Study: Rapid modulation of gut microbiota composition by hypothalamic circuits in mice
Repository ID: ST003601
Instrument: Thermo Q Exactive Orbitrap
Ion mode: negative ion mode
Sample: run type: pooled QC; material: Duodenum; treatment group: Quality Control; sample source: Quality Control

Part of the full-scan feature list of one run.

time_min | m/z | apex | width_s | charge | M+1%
28.31 | 272.9120 | 3.0e4 | 23 | - | -
28.31 | 139.8739 | 3.0e4 | 19 | - | -
28.37 | 112.9910 | 6.2e4 | 23 | - | -
28.37 | 199.8875 | 4.2e4 | 45 | - | -
28.37 | 154.9996 | 4.0e4 | 29 | - | -
28.37 | 115.0162 | 3.9e4 | 96 | - | -
28.37 | 356.1716 | 3.9e4 | 45 | - | -
28.42 | 248.9219 | 6.9e5 | 180 | - | -
28.42 | 206.9224 | 1.8e5 | 192 | - | -
28.42 | 119.9501 | 5.4e4 | 32 | - | -
28.42 | 269.0882 | 3.2e4 | 42 | - | -
28.47 | 197.8086 | 3.8e5 | 160 | - | -
28.47 | 91.9908 | 6.7e4 | 77 | - | -
28.47 | 246.9272 | 5.1e4 | 147 | - | -
28.47 | 191.0205 | 3.7e4 | 45 | - | -
28.47 | 151.9999 | 3.2e4 | 45 | - | -
28.47 | 255.0291 | 2.4e4 | 19 | - | -
28.53 | 68.9958 | 8.1e5 | 39 | - | -
28.53 | 295.2280 | 4.6e4 | 48 | - | -
28.53 | 204.9325 | 4.3e4 | 164 | - | -
28.53 | 201.8026 | 4.0e4 | 164 | - | -
28.53 | 92.0351 | 3.6e4 | 23 | - | -
28.53 | 338.8130 | 3.4e4 | 77 | - | -
28.53 | 173.0575 | 3.4e4 | 193 | - | -
28.53 | 127.0526 | 3.1e4 | 42 | - | -
28.53 | 222.9032 | 3.1e4 | 51 | - | -
28.53 | 293.8226 | 3.0e4 | 61 | - | -
28.53 | 125.0257 | 3.0e4 | 87 | - | -
28.58 | 229.9375 | 5.2e4 | 164 | - | -
28.58 | 164.8402 | 4.2e4 | 51 | - | -
28.58 | 182.9706 | 3.5e4 | 32 | - | -
28.58 | 121.9526 | 2.9e4 | 93 | - | -
28.58 | 160.0625 | 2.6e4 | 32 | - | -
28.58 | 280.2365 | 2.3e4 | 32 | - | -
28.58 | 86.0016 | 2.1e4 | 13 | - | -
28.64 | 249.9219 | 8.3e4 | 87 | - | -
28.64 | 187.8728 | 3.4e4 | 48 | - | -
28.69 | 90.9806 | 2.1e5 | 32 | - | -
28.69 | 182.9219 | 6.1e4 | 54 | - | -
28.69 | 183.0554 | 5.7e4 | 112 | - | -
28.69 | 169.0630 | 4.2e4 | 19 | - | -
28.69 | 184.0737 | 3.1e4 | 29 | - | -
28.69 | 110.0260 | 2.9e4 | 23 | - | -
28.74 | 146.9732 | 9.7e4 | 151 | - | -
28.74 | 112.9910 | 6.6e4 | 38 | - | -
28.74 | 265.9115 | 3.9e4 | 26 | - | -
28.74 | 101.9820 | 3.0e4 | 26 | - | -
28.80 | 62.0014 | 3.2e4 | 99 | - | -
28.80 | 121.0420 | 3.1e4 | 42 | - | -
28.80 | 244.9855 | 2.5e4 | 55 | - | -
28.85 | 132.9931 | 6.4e5 | 208 | - | -
28.85 | 182.9821 | 4.0e5 | 80 | - | -
28.85 | 90.9816 | 2.3e5 | 19 | - | -
28.85 | 182.9751 | 6.3e4 | 19 | - | -
28.85 | 255.2329 | 3.3e4 | 42 | - | -
28.85 | 219.0148 | 3.3e4 | 164 | - | -
28.85 | 297.1133 | 2.3e4 | 16 | - | -
28.85 | 368.2803 | 2.0e4 | 35 | - | -
28.90 | 72.9933 | 9.9e4 | 64 | - | -
28.90 | 202.9297 | 4.6e4 | 183 | - | -
28.90 | 91.0221 | 4.5e4 | 38 | - | -
28.90 | 126.9304 | 3.2e4 | 22 | - | -
28.90 | 228.9002 | 2.8e4 | 39 | - | -
28.90 | 99.0095 | 2.6e4 | 32 | - | -
28.96 | 183.0006 | 1.0e5 | 55 | - | -
28.96 | 132.9556 | 8.8e4 | 176 | - | -
28.96 | 115.0414 | 3.4e4 | 55 | - | -
28.96 | 304.2364 | 3.2e4 | 35 | - | -
28.96 | 73.0296 | 3.0e4 | 51 | - | -
29.01 | 127.9406 | 3.2e4 | 35 | - | -
29.01 | 129.9375 | 2.3e4 | 70 | - | -
29.06 | 327.0949 | 2.9e4 | 29 | - | -
29.06 | 236.0053 | 2.8e4 | 41 | - | -
29.06 | 68.0142 | 2.1e4 | 32 | - | -
29.12 | 71.0139 | 2.9e5 | 135 | - | -
29.12 | 119.9500 | 5.6e4 | 35 | - | -
29.12 | 137.0004 | 5.2e4 | 115 | - | -
29.12 | 91.9907 | 5.0e4 | 38 | - | -
29.12 | 226.0651 | 3.8e4 | 64 | - | -
29.12 | 401.2914 | 2.7e4 | 38 | - | -
29.12 | 247.9886 | 2.6e4 | 45 | - | -
29.12 | 193.8549 | 2.2e4 | 45 | - | -
29.17 | 183.0052 | 9.7e4 | 41 | - | -
29.17 | 177.9140 | 3.8e4 | 64 | - | -
29.17 | 400.2793 | 3.3e4 | 54 | - | -
29.17 | 363.8345 | 3.0e4 | 32 | - | -
29.17 | 146.9192 | 1.9e4 | 45 | - | -
29.22 | 152.0112 | 1.9e4 | 35 | - | -
29.27 | 91.0275 | 2.2e5 | 119 | - | -
29.27 | 117.9300 | 2.9e4 | 41 | - | -
29.27 | 169.8351 | 2.8e4 | 16 | - | -
29.33 | 71.0139 | 2.9e5 | 29 | - | -
29.33 | 113.0258 | 3.8e4 | 32 | - | -
29.33 | 144.9786 | 3.2e4 | 51 | - | -
29.33 | 211.0364 | 2.3e4 | 90 | - | -
29.33 | 279.9604 | 2.1e4 | 16 | - | -
29.38 | 82.9724 | 4.1e5 | 25 | - | -
29.38 | 66.0097 | 3.2e5 | 83 | - | -
29.38 | 173.0940 | 3.3e4 | 132 | - | -
29.38 | 215.0330 | 2.3e4 | 42 | - | -
